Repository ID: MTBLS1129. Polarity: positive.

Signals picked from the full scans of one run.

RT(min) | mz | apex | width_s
6.31 | 557.288 | 7.0e3 | 3
6.31 | 788.981 | 6.7e3 | 2
6.31 | 566.293 | 6.1e3 | 2
6.31 | 522.796 | 6.0e3 | 3
6.31 | 595.263 | 6.0e3 | 4
6.31 | 543.276 | 5.2e3 | 3
6.31 | 997.672 | 4.6e3 | 2
6.31 | 521.640 | 4.2e3 | 2
6.31 | 148.533 | 4.1e3 | 3
6.31 | 796.967 | 3.9e3 | 2
6.31 | 159.947 | 3.9e3 | 4
6.31 | 296.056 | 3.9e3 | 3
6.31 | 140.544 | 3.7e3 | 4
6.31 | 525.800 | 3.7e3 | 3
6.31 | 485.777 | 3.6e3 | 2
6.31 | 136.931 | 3.6e3 | 4
6.31 | 290.177 | 3.5e3 | 4
6.31 | 275.634 | 3.4e3 | 3
6.31 | 298.144 | 3.3e3 | 3
6.31 | 773.966 | 3.3e3 | 2
6.32 | 259.661 | 1.5e4 | 3
6.32 | 565.782 | 1.1e4 | 3
6.32 | 318.618 | 1.0e4 | 4
6.32 | 603.409 | 1.0e4 | 3
6.32 | 258.643 | 1.0e4 | 4
6.32 | 527.301 | 9.0e3 | 3
6.32 | 602.273 | 9.0e3 | 4
6.32 | 277.665 | 8.7e3 | 5
6.32 | 595.257 | 6.3e3 | 2
6.32 | 524.802 | 6.3e3 | 3
6.32 | 641.368 | 6.3e3 | 3
6.32 | 342.336 | 5.7e3 | 3
6.32 | 664.245 | 5.6e3 | 4
6.32 | 240.099 | 4.8e3 | 5
6.32 | 291.616 | 4.7e3 | 3
6.32 | 570.266 | 4.3e3 | 4
6.32 | 564.772 | 3.6e3 | 3
6.32 | 552.264 | 3.3e3 | 3
6.32 | 681.229 | 3.3e3 | 3
6.32 | 301.634 | 1.9e4 | 4
6.32 | 502.346 | 1.0e4 | 4
6.32 | 586.303 | 8.8e3 | 4
6.32 | 620.690 | 8.5e3 | 3
6.32 | 475.215 | 6.1e3 | 4
6.32 | 641.362 | 6.1e3 | 3
6.32 | 105.110 | 5.3e3 | 7
6.32 | 321.181 | 4.6e3 | 3
6.33 | 444.365 | 2.0e4 | 2
6.33 | 277.154 | 1.8e4 | 4
6.33 | 618.246 | 6.9e3 | 4
6.33 | 665.260 | 6.3e3 | 4
6.33 | 619.262 | 5.4e3 | 4
6.33 | 327.122 | 3.8e3 | 4
6.33 | 319.608 | 3.6e3 | 4
6.34 | 559.383 | 1.7e4 | 3
6.34 | 576.655 | 1.5e4 | 2
6.34 | 528.319 | 1.1e4 | 3
6.34 | 604.427 | 5.9e3 | 3
6.34 | 327.230 | 3.8e3 | 3
6.34 | 604.437 | 6.1e3 | 3
6.35 | 365.136 | 1.1e4 | 5
6.35 | 606.308 | 6.9e3 | 3
6.35 | 272.666 | 4.2e3 | 3
6.35 | 322.631 | 3.9e3 | 3
6.35 | 555.291 | 3.8e3 | 7
6.35 | 532.618 | 1.5e4 | 2
6.35 | 560.407 | 9.4e3 | 3
6.35 | 553.311 | 8.5e3 | 3
6.35 | 435.310 | 5.8e3 | 4
6.35 | 424.341 | 4.8e3 | 4
6.36 | 515.356 | 1.9e4 | 2
6.36 | 299.167 | 6.7e3 | 2
6.36 | 670.421 | 3.4e3 | 7
6.36 | 516.384 | 1.3e4 | 2
6.36 | 488.583 | 9.0e3 | 2
6.36 | 255.144 | 3.6e3 | 3
6.37 | 400.704 | 2.2e4 | 2
6.37 | 437.204 | 1.0e4 | 3
6.37 | 509.286 | 7.5e3 | 4
6.37 | 400.812 | 5.0e3 | 2
6.37 | 341.268 | 3.9e3 | 3
6.37 | 229.142 | 3.7e3 | 2
6.37 | 472.361 | 1.9e4 | 3
6.37 | 315.180 | 5.0e3 | 4
6.38 | 271.154 | 1.1e4 | 4
6.38 | 405.462 | 8.4e3 | 2
6.38 | 465.259 | 6.2e3 | 4
6.38 | 337.272 | 5.8e3 | 5
6.38 | 272.933 | 5.4e3 | 3
6.38 | 234.040 | 3.6e3 | 31
6.38 | 227.127 | 3.5e3 | 5
6.38 | 428.332 | 1.6e4 | 4
6.38 | 384.304 | 7.8e3 | 5
6.38 | 356.279 | 6.7e3 | 4
6.38 | 547.233 | 4.4e3 | 4
6.38 | 377.208 | 3.8e3 | 4
6.38 | 531.266 | 3.5e3 | 4
6.38 | 502.336 | 3.2e3 | 2
6.39 | 408.292 | 2.1e4 | 3
6.39 | 317.209 | 1.9e4 | 4
6.39 | 231.910 | 4.5e3 | 2
6.39 | 160.987 | 3.8e3 | 7
6.39 | 430.275 | 9.5e3 | 3
6.39 | 463.260 | 3.4e3 | 3
6.40 | 303.232 | 1.5e4 | 3
6.40 | 184.003 | 8.3e3 | 5
6.40 | 277.216 | 3.3e3 | 3
6.40 | 255.945 | 9.3e3 | 7
6.40 | 272.936 | 5.4e3 | 4
6.40 | 232.927 | 5.2e3 | 7
6.40 | 231.907 | 4.2e3 | 2
6.40 | 217.104 | 3.7e3 | 4
6.40 | 282.903 | 3.7e3 | 7
6.41 | 143.997 | 1.3e4 | 8
6.41 | 198.940 | 4.8e3 | 6
6.41 | 327.246 | 4.8e3 | 6
6.42 | 316.231 | 1.8e4 | 3
6.42 | 329.247 | 3.5e3 | 3
6.43 | 305.248 | 9.8e3 | 3
6.44 | 581.251 | 3.5e3 | 2
6.44 | 284.330 | 1.3e4 | 3
6.44 | 251.642 | 9.8e3 | 3
6.44 | 808.579 | 8.8e3 | 6
6.44 | 470.383 | 7.2e3 | 3
6.44 | 278.607 | 5.6e3 | 3
6.44 | 536.228 | 5.3e3 | 3
6.44 | 248.639 | 4.9e3 | 4
6.44 | 301.610 | 4.9e3 | 3
6.44 | 780.550 | 4.8e3 | 6
6.44 | 268.636 | 4.7e3 | 2
6.44 | 810.597 | 4.0e3 | 14
6.44 | 475.414 | 3.7e3 | 3
6.45 | 725.555 | 1.2e4 | 6
6.45 | 480.705 | 1.1e4 | 2
6.45 | 458.232 | 8.5e3 | 1
6.45 | 457.203 | 6.4e3 | 2
6.45 | 308.294 | 6.0e3 | 3
6.45 | 278.604 | 4.7e3 | 3
6.45 | 756.550 | 4.1e3 | 8
6.45 | 498.758 | 3.9e3 | 2
6.45 | 453.229 | 3.8e3 | 3
6.45 | 397.271 | 1.9e4 | 3
6.45 | 440.691 | 1.3e4 | 2
6.45 | 459.285 | 1.1e4 | 2
6.45 | 419.252 | 9.8e3 | 3
6.45 | 957.563 | 7.2e3 | 3
6.45 | 258.610 | 6.5e3 | 2
6.45 | 496.232 | 6.1e3 | 2
6.45 | 252.155 | 5.8e3 | 3
6.45 | 804.550 | 3.6e3 | 7
6.45 | 231.646 | 3.6e3 | 3
6.46 | 629.314 | 2.1e4 | 4
6.46 | 508.287 | 6.8e3 | 4
6.46 | 645.278 | 3.8e3 | 4
6.46 | 547.349 | 3.3e3 | 3
6.46 | 511.293 | 5.5e3 | 3
6.46 | 497.244 | 5.0e3 | 3
6.46 | 512.317 | 3.4e3 | 3
6.46 | 519.781 | 3.3e3 | 3
6.47 | 458.781 | 8.3e3 | 3
6.47 | 478.780 | 7.9e3 | 3
6.47 | 528.363 | 7.6e3 | 3
6.47 | 915.548 | 6.9e3 | 2
6.47 | 492.316 | 6.4e3 | 3
6.47 | 372.345 | 6.1e3 | 3
6.47 | 999.601 | 5.9e3 | 3
6.47 | 644.261 | 5.1e3 | 4
6.47 | 282.652 | 5.1e3 | 4
6.47 | 955.536 | 4.5e3 | 3
6.47 | 509.294 | 4.4e3 | 3
6.47 | 480.811 | 4.0e3 | 3
6.47 | 271.650 | 4.0e3 | 4
6.47 | 331.620 | 3.9e3 | 3
6.47 | 322.631 | 1.7e4 | 4
6.47 | 524.007 | 1.5e4 | 2
6.47 | 289.658 | 1.4e4 | 3
6.47 | 623.299 | 1.3e4 | 3
6.47 | 426.731 | 1.2e4 | 2
6.47 | 184.072 | 9.1e3 | 3
6.47 | 590.329 | 8.0e3 | 5
6.47 | 273.667 | 6.3e3 | 3
6.47 | 510.290 | 5.4e3 | 3
6.47 | 230.638 | 4.5e3 | 4
6.47 | 290.640 | 4.1e3 | 3
6.48 | 521.328 | 2.3e4 | 3
6.48 | 479.298 | 1.9e4 | 2
6.48 | 457.272 | 1.7e4 | 2
6.48 | 623.293 | 1.3e4 | 4
6.48 | 456.219 | 1.2e4 | 4
6.48 | 438.789 | 1.0e4 | 2
6.48 | 476.372 | 9.8e3 | 3
6.48 | 997.586 | 9.0e3 | 2
6.48 | 420.288 | 8.6e3 | 2
6.48 | 417.235 | 8.3e3 | 3
6.48 | 491.310 | 8.0e3 | 3
6.48 | 314.643 | 7.3e3 | 4
6.48 | 177.957 | 6.8e3 | 5
6.48 | 257.601 | 6.2e3 | 3
6.48 | 913.529 | 6.0e3 | 3
6.48 | 364.258 | 4.8e3 | 3
6.48 | 518.776 | 4.6e3 | 3
6.48 | 331.126 | 4.4e3 | 4
6.48 | 451.210 | 4.0e3 | 2
6.48 | 552.320 | 4.0e3 | 3
6.48 | 533.843 | 3.8e3 | 3
6.48 | 373.871 | 3.7e3 | 2
6.48 | 482.758 | 9.5e3 | 2
6.48 | 474.227 | 8.9e3 | 4
6.48 | 506.276 | 7.3e3 | 3
6.48 | 261.669 | 6.3e3 | 2
6.48 | 612.319 | 3.8e3 | 4
6.48 | 628.290 | 3.7e3 | 4
6.48 | 550.329 | 3.6e3 | 2
6.49 | 566.312 | 1.8e4 | 3
6.49 | 445.269 | 9.1e3 | 3
6.49 | 448.340 | 8.1e3 | 5
6.49 | 302.635 | 7.7e3 | 4
6.49 | 539.237 | 5.6e3 | 3
6.49 | 247.630 | 5.2e3 | 4
6.49 | 583.301 | 4.3e3 | 4
6.49 | 589.314 | 4.1e3 | 3
6.49 | 269.660 | 7.0e3 | 4
6.50 | 400.302 | 5.2e3 | 8
6.50 | 530.319 | 5.2e3 | 3
6.51 | 284.296 | 1.8e4 | 1
6.51 | 321.211 | 1.4e4 | 2
6.51 | 101.950 | 1.1e4 | 2
6.51 | 280.098 | 7.6e3 | 1
6.51 | 151.035 | 7.4e3 | 11
6.51 | 216.950 | 3.4e3 | 10
6.52 | 594.352 | 7.5e3 | 2
6.52 | 548.373 | 4.5e3 | 3
6.52 | 481.313 | 2.3e4 | 3
6.52 | 305.663 | 8.2e3 | 3
6.52 | 303.230 | 3.4e3 | 3
6.53 | 363.320 | 7.1e3 | 3
6.53 | 494.318 | 5.8e3 | 5
6.53 | 445.332 | 5.3e3 | 3
6.53 | 300.991 | 8.9e3 | 4
6.54 | 510.354 | 1.6e4 | 5
6.55 | 406.272 | 1.3e4 | 3
6.55 | 301.141 | 7.2e3 | 5
6.55 | 508.304 | 4.7e3 | 3
6.55 | 790.559 | 3.5e3 | 3
6.55 | 399.177 | 1.0e4 | 3
6.56 | 411.094 | 2.0e4 | 3
6.56 | 259.153 | 4.2e3 | 3
6.56 | 371.100 | 3.5e3 | 3
6.56 | 508.299 | 4.8e3 | 3
6.56 | 465.274 | 3.7e3 | 2
6.57 | 489.360 | 7.2e3 | 38
6.57 | 272.933 | 5.0e3 | 7
6.58 | 342.336 | 1.8e4 | 3
6.58 | 184.003 | 8.2e3 | 31
6.58 | 272.936 | 4.8e3 | 4
6.58 | 445.337 | 4.0e3 | 2
6.58 | 538.343 | 4.0e3 | 19
6.58 | 165.047 | 3.6e3 | 29
6.58 | 229.142 | 4.0e3 | 2
6.59 | 514.347 | 7.1e3 | 3
6.59 | 282.903 | 3.3e3 | 14
6.59 | 326.377 | 6.3e3 | 3
6.60 | 252.643 | 4.5e3 | 4
6.61 | 824.532 | 3.7e3 | 4
6.61 | 231.907 | 3.6e3 | 8
6.62 | 556.397 | 1.3e4 | 3
6.62 | 252.640 | 4.3e3 | 3
6.62 | 506.326 | 1.2e4 | 2
6.62 | 297.676 | 4.3e3 | 3
6.63 | 251.636 | 1.8e4 | 4
6.63 | 486.293 | 1.7e4 | 3
6.63 | 459.217 | 1.5e4 | 3
6.63 | 414.357 | 1.4e4 | 3
6.63 | 502.261 | 1.0e4 | 4
6.63 | 464.533 | 6.2e3 | 2
6.63 | 440.410 | 4.7e3 | 3
6.63 | 273.667 | 1.6e4 | 3
6.63 | 530.358 | 9.2e3 | 3
6.63 | 780.508 | 6.0e3 | 3
6.64 | 293.663 | 2.2e4 | 3
6.64 | 570.353 | 1.1e4 | 3
6.64 | 632.326 | 3.9e3 | 3
6.64 | 237.002 | 3.2e3 | 3
6.65 | 253.629 | 3.5e3 | 3
6.65 | 490.285 | 3.4e3 | 3
6.67 | 736.479 | 8.1e3 | 3
6.67 | 309.279 | 7.6e3 | 3
6.67 | 261.130 | 3.7e3 | 3
6.67 | 471.333 | 3.5e3 | 7
6.67 | 297.240 | 3.2e3 | 6
6.67 | 125.087 | 5.2e3 | 3
6.68 | 274.656 | 1.4e4 | 3
6.68 | 400.271 | 4.1e3 | 4
6.69 | 692.455 | 7.5e3 | 3
6.69 | 331.261 | 6.2e3 | 3
6.70 | 272.933 | 4.9e3 | 6
6.70 | 350.325 | 2.0e4 | 3
6.70 | 151.096 | 1.0e4 | 3
6.70 | 343.223 | 8.7e3 | 2
6.70 | 389.220 | 5.8e3 | 3
6.70 | 454.328 | 4.3e3 | 4
6.70 | 231.910 | 3.8e3 | 3
6.70 | 345.197 | 3.7e3 | 3
6.71 | 360.362 | 9.5e3 | 3
6.71 | 394.349 | 5.3e3 | 3
6.71 | 722.503 | 3.5e3 | 5
6.71 | 172.112 | 3.4e3 | 3
6.72 | 228.233 | 1.2e4 | 3
6.72 | 678.476 | 4.6e3 | 5
6.73 | 452.313 | 2.1e4 | 4
6.73 | 648.430 | 6.9e3 | 4
6.74 | 788.605 | 3.7e3 | 3
6.75 | 634.449 | 6.2e3 | 4
6.75 | 406.263 | 6.0e3 | 21
6.75 | 426.356 | 4.9e3 | 4
6.75 | 134.117 | 4.5e3 | 65
6.76 | 604.404 | 6.2e3 | 4
6.77 | 590.425 | 7.5e3 | 4
6.77 | 272.936 | 4.6e3 | 5
6.77 | 117.959 | 3.9e3 | 61
6.77 | 577.519 | 3.6e3 | 20
6.77 | 218.151 | 3.2e3 | 37
6.77 | 788.615 | 3.9e3 | 3
6.77 | 437.198 | 3.4e3 | 2
6.78 | 400.274 | 4.9e3 | 3
6.78 | 546.397 | 6.8e3 | 5
6.78 | 185.115 | 6.6e3 | 32
6.78 | 445.339 | 3.2e3 | 3
6.79 | 807.569 | 3.9e3 | 23
6.79 | 677.339 | 7.2e3 | 3
6.79 | 133.066 | 3.6e3 | 5
6.80 | 490.328 | 1.5e4 | 3
6.80 | 394.269 | 6.7e3 | 3
6.80 | 534.390 | 5.8e3 | 4
6.80 | 560.381 | 5.3e3 | 3
6.80 | 536.369 | 4.1e3 | 5
6.81 | 502.374 | 4.9e3 | 4
6.81 | 226.157 | 3.6e3 | 3
6.81 | 337.104 | 4.0e3 | 33
6.82 | 115.964 | 8.0e3 | 62
6.82 | 463.301 | 4.4e3 | 4
6.83 | 313.273 | 5.7e3 | 7
6.83 | 523.233 | 4.7e3 | 6
6.83 | 419.275 | 5.1e3 | 5
6.84 | 454.328 | 9.8e3 | 3
6.84 | 375.249 | 5.7e3 | 6
6.84 | 272.933 | 4.5e3 | 5
6.84 | 507.266 | 4.2e3 | 4
6.84 | 400.275 | 4.7e3 | 3
6.84 | 516.354 | 4.2e3 | 4
6.85 | 360.361 | 2.3e4 | 3
6.85 | 445.332 | 3.4e3 | 13
6.85 | 245.635 | 3.3e3 | 3
6.86 | 496.376 | 5.4e3 | 3
6.86 | 574.385 | 5.4e3 | 3
6.86 | 324.290 | 6.5e3 | 3
6.86 | 261.130 | 4.2e3 | 9
6.87 | 450.355 | 1.5e4 | 3
6.87 | 346.269 | 6.7e3 | 3
6.87 | 722.515 | 4.2e3 | 4
6.88 | 260.641 | 6.6e3 | 3
6.88 | 504.304 | 6.6e3 | 2
6.89 | 330.246 | 8.5e3 | 4
6.89 | 239.969 | 5.2e3 | 3
6.90 | 104.107 | 1.6e4 | 4
6.90 | 546.353 | 1.5e4 | 3
6.90 | 281.662 | 1.5e4 | 3
6.90 | 788.616 | 4.4e3 | 2
6.91 | 437.191 | 3.5e3 | 17
6.91 | 608.324 | 3.3e3 | 3
6.92 | 272.936 | 3.6e3 | 6
6.93 | 239.966 | 4.9e3 | 6
6.93 | 398.760 | 3.6e3 | 64
6.94 | 229.139 | 4.6e3 | 13
6.95 | 312.361 | 4.9e3 | 4
6.95 | 217.104 | 6.3e3 | 30
6.95 | 400.272 | 5.3e3 | 17
6.96 | 400.380 | 5.9e3 | 3
6.96 | 437.190 | 3.8e3 | 5
6.96 | 225.911 | 9.7e3 | 62
6.96 | 371.766 | 7.8e3 | 64
6.97 | 309.204 | 1.5e4 | 3
6.97 | 504.343 | 4.6e3 | 5
6.97 | 478.328 | 9.0e3 | 21
6.97 | 450.291 | 5.2e3 | 15
6.97 | 297.239 | 3.5e3 | 5
6.98 | 184.986 | 6.9e3 | 30
6.98 | 272.933 | 3.3e3 | 3
6.99 | 261.130 | 4.9e3 | 5
7.00 | 480.404 | 1.0e4 | 4
7.00 | 644.492 | 5.7e3 | 3
7.00 | 441.187 | 1.0e4 | 3
7.00 | 387.205 | 6.3e3 | 3
7.00 | 425.426 | 4.7e3 | 2
7.00 | 411.768 | 3.4e3 | 5
7.01 | 198.941 | 1.3e4 | 1
7.01 | 101.951 | 9.8e3 | 1
7.01 | 319.196 | 8.2e3 | 1
7.01 | 231.909 | 7.7e3 | 3
7.01 | 151.035 | 7.3e3 | 17
